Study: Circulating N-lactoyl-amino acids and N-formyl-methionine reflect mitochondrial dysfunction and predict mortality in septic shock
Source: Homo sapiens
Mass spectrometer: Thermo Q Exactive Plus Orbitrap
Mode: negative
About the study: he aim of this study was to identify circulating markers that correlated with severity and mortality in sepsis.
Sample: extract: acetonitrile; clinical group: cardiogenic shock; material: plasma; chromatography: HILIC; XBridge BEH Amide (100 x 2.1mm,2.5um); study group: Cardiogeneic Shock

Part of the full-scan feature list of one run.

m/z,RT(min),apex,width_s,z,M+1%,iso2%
334.127,5.06,2.0e5,10,-,-,-
132.038,5.06,1.7e5,8,-,-,-
328.106,5.06,1.6e5,15,-,-,-
243.062,5.06,1.6e5,9,-,-,-
201.113,5.06,1.4e5,6,-,-,-
203.067,5.06,1.3e5,8,-,-,-
253.081,5.06,1.2e5,3,-,-,-
369.178,5.06,9.8e4,7,-,-,-
375.141,5.06,9.4e4,7,-,-,-
202.072,5.06,8.7e4,7,-,-,-
330.114,5.06,7.0e4,8,-,-,-
259.013,5.08,2.8e5,8,-,-,-
296.135,5.08,1.8e5,7,-,-,-
491.729,5.08,1.5e5,6,-,-,-
293.176,5.08,1.3e5,16,-,-,-
302.155,5.08,1.3e5,9,-,-,-
263.013,5.08,9.2e4,14,-,-,-
163.025,5.10,7.2e5,19,-,-,-
305.119,5.10,4.8e5,6,-,-,-
543.281,5.10,4.5e5,6,1,28,-
494.739,5.10,3.7e5,7,2,49,-
145.062,5.10,3.0e5,10,-,-,-
217.019,5.10,2.6e5,9,-,-,-
162.041,5.10,2.4e5,12,-,-,-
133.051,5.10,2.0e5,6,-,-,-
497.750,5.10,2.0e5,5,-,-,-
624.339,5.10,1.9e5,5,-,-,-
179.045,5.10,1.8e5,9,-,-,-
183.089,5.10,1.2e5,5,-,-,-
351.036,5.10,1.0e5,5,-,-,-
325.126,5.10,9.8e4,8,-,-,-
191.056,5.10,9.6e4,7,-,-,-
344.135,5.10,8.5e4,10,-,-,-
154.037,5.10,8.5e4,10,-,-,-
192.088,5.10,7.8e4,9,-,-,-
299.099,5.12,5.6e5,6,-,-,-
173.093,5.12,4.8e5,9,-,-,-
199.084,5.12,2.1e5,6,-,-,-
101.061,5.14,8.1e5,7,-,-,-
319.115,5.14,6.9e5,6,-,-,-
325.135,5.14,6.2e5,6,-,-,-
117.019,5.14,5.6e5,10,-,-,-
179.048,5.14,4.2e5,13,-,-,-
175.025,5.14,3.9e5,16,-,-,-
185.067,5.14,3.7e5,12,-,-,-
171.066,5.14,3.0e5,8,-,-,-
178.044,5.14,2.7e5,15,-,-,-
159.030,5.14,2.5e5,10,-,-,-
133.014,5.14,1.9e5,14,-,-,-
120.045,5.14,1.6e5,12,-,-,-
377.146,5.14,1.4e5,13,-,-,-
81.035,5.14,1.4e5,13,-,-,-
505.147,5.14,1.3e5,14,-,-,-
552.192,5.14,1.3e5,10,-,-,-
101.021,5.14,1.2e5,6,-,-,-
108.030,5.14,1.2e5,13,-,-,-
205.052,5.14,1.0e5,15,-,-,-
158.046,5.14,8.4e4,13,-,-,-
389.166,5.14,6.5e4,6,-,-,-
87.027,5.16,6.9e5,10,-,-,-
104.035,5.16,6.1e5,12,-,-,-
156.027,5.16,4.5e5,9,-,-,-
202.120,5.16,4.1e5,6,-,-,-
77.016,5.16,3.6e5,8,-,-,-
95.062,5.16,3.5e5,5,-,-,-
109.041,5.16,3.3e5,10,-,-,-
207.051,5.16,3.1e5,9,-,-,-
253.057,5.16,2.8e5,12,-,-,-
269.088,5.16,2.8e5,12,-,-,-
375.130,5.16,2.6e5,14,-,-,-
364.137,5.16,2.5e5,9,-,-,-
120.057,5.16,2.5e5,12,-,-,-
117.033,5.16,2.3e5,10,-,-,-
345.161,5.16,2.3e5,5,-,-,-
128.005,5.16,2.1e5,10,-,-,-
267.079,5.16,2.1e5,12,-,-,-
171.041,5.16,2.1e5,7,-,-,-
339.141,5.16,2.0e5,6,-,-,-
321.080,5.16,2.0e5,12,-,-,-
329.109,5.16,1.9e5,6,-,-,-
192.061,5.16,1.8e5,5,-,-,-
335.129,5.16,1.5e5,6,-,-,-
567.317,5.16,1.4e5,12,-,-,-
327.101,5.16,1.4e5,12,-,-,-
153.059,5.16,1.3e5,12,-,-,-
93.046,5.16,1.3e5,6,-,-,-
160.025,5.16,1.2e5,16,-,-,-
99.028,5.16,1.1e5,12,-,-,-
201.038,5.16,1.1e5,14,-,-,-
199.007,5.16,1.1e5,21,-,-,-
235.020,5.16,1.1e5,7,-,-,-
151.059,5.16,1.0e5,7,-,-,-
157.037,5.16,1.0e5,14,-,-,-
362.136,5.16,7.3e4,9,-,-,-
131.044,5.18,7.5e5,13,-,-,-
148.052,5.18,6.4e5,10,-,-,-
425.142,5.18,5.8e5,6,-,-,-
183.070,5.18,5.8e5,10,-,-,-
244.094,5.18,5.5e5,12,-,-,-
76.040,5.18,5.4e5,10,-,-,-
214.927,5.18,5.0e5,9,-,-,-
99.009,5.18,4.9e5,13,-,-,-
153.017,5.18,4.8e5,9,-,-,-
220.943,5.18,4.5e5,7,-,-,-
225.062,5.18,4.4e5,10,-,-,-
431.161,5.18,4.4e5,6,-,-,-
97.030,5.18,3.9e5,13,-,-,-
231.082,5.18,3.7e5,12,-,-,-
221.160,5.18,3.5e5,12,-,-,-
275.108,5.18,3.1e5,10,-,-,-
99.046,5.18,2.7e5,12,-,-,-
237.092,5.18,2.5e5,13,-,-,-
107.035,5.18,2.4e5,10,-,-,-
261.059,5.18,2.3e5,10,-,-,-
272.098,5.18,2.2e5,12,-,-,-
86.033,5.18,2.1e5,10,-,-,-
110.045,5.18,2.1e5,12,-,-,-
104.062,5.18,2.0e5,9,-,-,-
217.041,5.18,2.0e5,12,-,-,-
92.005,5.18,1.9e5,9,-,-,-
190.054,5.18,1.8e5,5,-,-,-
278.118,5.18,1.6e5,12,-,-,-
370.156,5.18,1.6e5,9,-,-,-
125.053,5.18,1.5e5,9,-,-,-
91.059,5.18,1.5e5,9,-,-,-
215.053,5.18,1.5e5,10,-,-,-
130.041,5.18,1.5e5,10,-,-,-
186.077,5.18,1.2e5,13,-,-,-
401.076,5.18,1.2e5,9,-,-,-
183.061,5.18,1.1e5,20,-,-,-
222.939,5.18,1.1e5,9,-,-,-
156.043,5.18,1.1e5,9,-,-,-
171.027,5.18,1.1e5,7,-,-,-
147.040,5.18,9.9e4,11,-,-,-
204.051,5.18,7.6e4,14,-,-,-
117.019,5.20,8.0e5,6,-,-,-
135.034,5.20,6.3e5,8,1,16,-
135.025,5.20,6.3e5,8,-,-,-
115.040,5.20,5.9e5,15,-,-,-
122.045,5.20,5.9e5,13,-,-,-
227.087,5.20,5.7e5,12,-,-,-
135.082,5.20,5.5e5,9,-,-,-
102.046,5.20,3.8e5,12,-,-,-
134.979,5.20,3.7e5,7,-,-,-
127.001,5.20,3.1e5,12,-,-,-
112.017,5.20,2.7e5,10,-,-,-
94.039,5.20,2.6e5,12,-,-,-
92.038,5.20,2.5e5,8,-,-,-
89.052,5.20,2.3e5,13,-,-,-
92.064,5.20,2.2e5,10,-,-,-
99.020,5.20,1.7e5,26,-,-,-
86.052,5.20,1.6e5,10,-,-,-
227.079,5.20,1.6e5,13,-,-,-
91.004,5.20,1.5e5,5,-,-,-
92.006,5.20,1.5e5,7,-,-,-
84.009,5.20,1.4e5,15,-,-,-
111.009,5.20,1.3e5,11,-,-,-
193.035,5.20,1.2e5,16,-,-,-
127.051,5.20,1.2e5,13,-,-,-
353.120,5.20,1.2e5,10,-,-,-
152.056,5.20,9.7e4,6,-,-,-
374.129,5.22,8.1e5,14,-,-,-
288.140,5.22,7.8e5,5,-,-,-
282.120,5.22,7.8e5,5,-,-,-
221.067,5.22,6.3e5,7,1,12,54
553.189,5.22,4.2e5,14,-,-,-
193.072,5.22,3.6e5,10,-,-,-
559.209,5.22,3.5e5,10,-,-,-
215.067,5.22,2.9e5,6,-,-,-
275.054,5.22,2.2e5,7,-,-,-
547.169,5.22,1.9e5,12,-,-,-
233.078,5.22,1.5e5,5,-,-,-
255.114,5.22,1.4e5,14,-,-,-
100.004,5.22,1.3e5,7,-,-,-
558.212,5.22,1.0e5,12,-,-,-
134.036,5.22,8.9e4,15,-,-,-
342.120,5.24,7.6e5,5,-,-,-
348.140,5.24,6.1e5,5,-,-,-
195.089,5.24,5.7e5,6,-,-,-
125.018,5.24,5.1e5,6,-,-,-
353.105,5.24,4.0e5,4,-,-,-
319.067,5.24,2.4e5,5,-,-,-
117.929,5.24,1.9e5,9,-,-,-
322.083,5.24,1.6e5,4,-,-,-
116.026,5.24,9.8e4,11,-,-,-
347.085,5.26,7.9e5,8,1,13,-
124.015,5.26,7.9e5,7,-,-,-
547.042,5.26,7.2e5,7,-,-,-
266.946,5.26,6.0e5,7,-,-,-
199.969,5.26,5.6e5,5,-,-,-
278.125,5.26,5.2e5,6,-,-,-
200.986,5.26,4.8e5,6,-,-,-
284.145,5.26,4.2e5,5,-,-,-
145.014,5.26,4.1e5,6,-,-,-
323.080,5.26,4.0e5,6,-,-,-
278.981,5.26,3.6e5,4,-,-,-
329.099,5.26,3.6e5,11,-,-,-
112.999,5.26,2.7e5,9,-,-,-
345.069,5.26,2.4e5,4,-,-,-
285.002,5.26,2.4e5,4,-,-,-
